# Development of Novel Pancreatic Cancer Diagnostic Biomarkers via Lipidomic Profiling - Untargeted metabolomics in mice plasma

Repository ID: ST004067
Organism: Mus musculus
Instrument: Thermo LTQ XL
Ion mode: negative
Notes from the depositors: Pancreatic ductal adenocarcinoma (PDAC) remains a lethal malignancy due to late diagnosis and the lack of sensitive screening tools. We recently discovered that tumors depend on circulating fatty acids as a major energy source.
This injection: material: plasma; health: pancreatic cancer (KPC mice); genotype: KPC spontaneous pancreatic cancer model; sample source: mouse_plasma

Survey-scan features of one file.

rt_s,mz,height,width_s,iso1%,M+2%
267,285.2,1.1e5,7,-,-
269,363.2,2.8e6,2,-,-
269,349.3,1.3e6,4,19,30
269,113.0,4.0e5,10,-,-
269,359.3,1.8e5,2,-,-
270,347.3,1.0e6,4,22,-
270,313.3,2.6e5,13,-,-
271,363.2,9.4e6,3,23,5
271,279.2,7.6e5,4,-,-
271,299.3,3.8e5,4,-,-
272,389.2,2.5e5,4,-,-
272,415.3,2.1e5,2,-,-
272,326.3,5.6e5,4,-,-
272,282.2,2.7e5,6,-,-
272,405.3,2.2e5,2,-,-
273,461.3,7.3e5,4,27,-
273,480.3,1.1e6,4,24,-
273,283.3,1.4e5,3,-,-
274,568.4,1.3e6,7,29,-
274,389.3,3.1e5,4,-,-
274,374.2,2.6e5,7,-,-
275,205.0,2.4e5,4,-,-
278,330.2,1.5e5,3,-,-
280,297.3,1.6e5,3,-,-
280,329.2,1.4e5,3,-,-
280,378.3,1.3e5,2,-,-
281,461.3,3.4e6,5,27,4
281,326.3,2.7e6,5,21,-
282,299.3,2.7e5,5,-,-
283,169.0,1.3e5,9,-,-
284,363.3,2.5e5,3,-,-
285,377.3,8.9e5,4,21,-
285,113.0,3.9e5,5,-,-
285,365.2,1.7e5,3,-,-
286,255.2,4.2e5,3,-,-
286,475.3,1.5e7,5,30,4
286,340.3,1.2e7,5,21,2
286,296.3,5.7e6,5,19,-
286,431.3,2.9e5,4,-,-
288,355.3,2.1e5,16,-,-
289,374.2,1.7e5,2,-,-
290,857.5,3.7e5,6,51,-
290,365.2,2.1e5,3,-,-
290,404.3,4.5e5,5,-,-
290,327.3,3.0e5,11,-,-
291,539.3,4.4e5,5,-,-
291,369.3,3.0e5,10,-,-
291,281.2,1.8e5,3,-,-
291,313.3,1.4e5,6,-,-
291,465.3,7.6e5,6,26,-
291,833.5,4.4e5,4,47,-
291,341.3,4.1e5,7,-,-
291,355.3,3.4e5,8,-,-
292,383.4,2.0e5,8,-,-
292,191.0,1.0e6,3,-,-
292,209.0,2.4e5,2,-,-
292,115.7,2.3e5,9,-,-
292,146.4,1.9e5,8,-,-
295,490.3,1.8e5,3,-,-
299,375.3,1.1e6,4,24,-
299,411.3,1.1e6,5,-,-
299,309.2,3.9e5,5,-,-
299,413.3,3.6e5,4,-,-
299,391.3,1.8e7,4,25,4
300,377.3,2.5e6,5,22,-
300,427.3,1.4e6,4,25,-
300,379.3,8.8e5,5,-,-
300,429.2,4.9e5,4,-,-
300,310.3,6.2e5,4,-,-
301,489.3,1.7e6,4,34,-
301,354.3,1.2e6,4,-,-
303,551.4,4.0e5,4,37,-
303,402.3,1.5e5,3,-,-
304,873.5,1.9e5,5,-,-
304,417.3,6.7e5,3,25,-
306,169.0,1.8e5,7,-,-
307,849.5,4.5e5,6,54,-
308,899.5,1.1e5,3,-,-
310,885.5,1.0e6,8,48,-
310,875.5,2.9e5,6,-,-
310,465.3,7.2e5,10,-,-
310,77.4,1.6e5,8,-,-
311,489.3,2.6e6,5,30,-
311,354.3,1.8e6,5,20,-
311,115.7,2.9e5,18,-,-
311,146.4,2.4e5,8,-,-
311,77.4,2.1e5,11,-,-
311,77.4,2.1e5,6,-,-
311,93.7,2.0e5,18,-,-
311,115.7,2.3e5,14,-,-
311,106.3,1.7e5,5,-,-
311,146.4,1.7e5,5,-,-
312,466.3,1.9e5,10,-,-
312,861.5,3.6e5,6,46,-
316,77.4,1.7e5,10,-,-
317,146.4,2.3e5,9,-,-
317,77.4,1.8e5,5,-,-
317,106.3,1.7e5,3,-,-
317,503.3,1.4e7,5,32,4
317,368.3,9.8e6,5,24,2
317,324.3,4.0e6,5,22,-
317,459.3,2.0e5,4,-,-
318,115.7,1.9e5,11,-,-
319,857.5,2.6e5,4,-,-
319,337.3,1.8e5,4,-,-
320,466.3,2.0e5,5,-,-
320,393.2,1.7e5,2,-,-
321,367.2,3.6e5,2,-,-
321,431.3,1.9e5,2,-,-
322,353.3,2.5e5,3,-,-
322,369.3,2.3e5,7,-,-
322,383.3,2.3e5,5,-,-
322,397.4,2.2e5,6,-,-
322,355.3,2.2e5,5,-,-
322,377.3,1.9e5,4,-,-
322,321.3,1.4e5,5,-,-
322,393.3,1.8e5,2,-,-
322,247.1,1.6e5,3,-,-
323,169.0,1.6e5,9,-,-
325,473.3,9.7e4,2,-,-
328,901.5,6.2e5,5,47,-
328,115.7,2.9e5,7,-,-
328,146.4,2.4e5,7,-,-
328,77.4,2.0e5,3,-,-
328,115.7,1.9e5,5,-,-
328,106.3,1.6e5,6,-,-
328,368.3,4.0e5,4,-,-
329,503.3,7.1e5,4,29,-
329,877.5,6.4e5,6,53,-
330,441.3,3.0e5,5,-,-
331,455.3,1.2e6,5,27,-
331,457.3,4.2e5,4,-,-
331,419.3,7.2e6,5,27,5
331,439.3,8.8e5,5,25,-
332,403.3,3.6e5,6,-,-
332,487.3,1.2e5,6,-,-
333,352.3,1.0e5,5,-,-
333,579.4,7.3e5,6,37,-
336,449.3,1.3e5,3,-,-
336,337.3,2.7e5,5,-,-
337,115.7,1.2e5,13,-,-
338,481.3,5.6e5,4,30,-
338,483.3,2.0e5,4,-,-
338,411.4,1.0e5,26,-,-
338,369.3,1.0e5,10,-,-
339,445.3,3.7e6,5,28,5
340,397.4,1.1e5,33,-,-
341,433.3,3.3e5,5,27,-
341,383.4,1.3e5,13,-,-
342,115.7,1.2e5,18,-,-
342,77.4,7.0e4,4,-,-
343,885.5,1.6e5,7,-,-
343,517.3,1.0e5,3,-,-
343,115.7,8.3e4,6,-,-
345,419.3,3.3e5,5,25,-
345,425.4,8.2e4,25,-,-
346,487.3,7.2e5,4,32,-
347,352.3,1.0e6,4,23,-
348,338.3,6.6e5,5,27,-
349,473.3,5.4e5,5,28,-
349,531.4,2.5e5,5,35,-
349,396.3,1.7e5,5,-,-
349,433.3,1.1e5,4,-,-
350,861.6,7.6e4,6,-,-
350,369.3,5.8e4,7,-,-
351,439.4,6.7e4,15,-,-
352,115.7,7.0e4,10,-,-
352,285.2,5.4e4,13,-,-
354,299.3,5.3e4,14,-,-
354,257.2,4.9e4,6,-,-
354,271.2,4.7e4,5,-,-
356,398.3,1.4e5,5,-,-
356,533.3,9.5e4,3,-,-
357,719.6,2.4e5,5,52,27
357,778.6,9.1e4,5,-,-
358,729.6,1.8e5,6,46,-
358,139.0,5.2e4,15,-,-
358,699.6,1.3e5,4,44,-
358,709.6,5.6e4,2,-,-
359,113.0,1.9e5,24,-,-
359,115.7,9.4e4,16,-,-
359,146.4,8.4e4,14,-,-
359,249.0,7.1e4,12,-,-
362,501.3,1.9e5,6,32,-
362,467.3,7.4e4,16,-,-
362,366.3,1.9e5,6,30,-
363,257.2,4.7e4,4,-,-
363,414.3,3.7e5,5,27,-
364,550.4,7.1e4,3,-,-
364,643.6,2.4e5,6,47,25
364,653.6,1.7e5,6,45,-
368,607.4,3.1e5,5,42,-
368,447.3,1.1e5,6,-,-
369,515.4,3.7e5,6,36,-
369,533.3,1.7e5,5,-,-
369,380.4,4.9e5,6,27,-
369,398.3,3.0e5,5,24,-
370,414.3,4.5e5,4,26,-
370,370.3,1.5e5,4,-,-
371,549.3,3.0e5,4,38,-
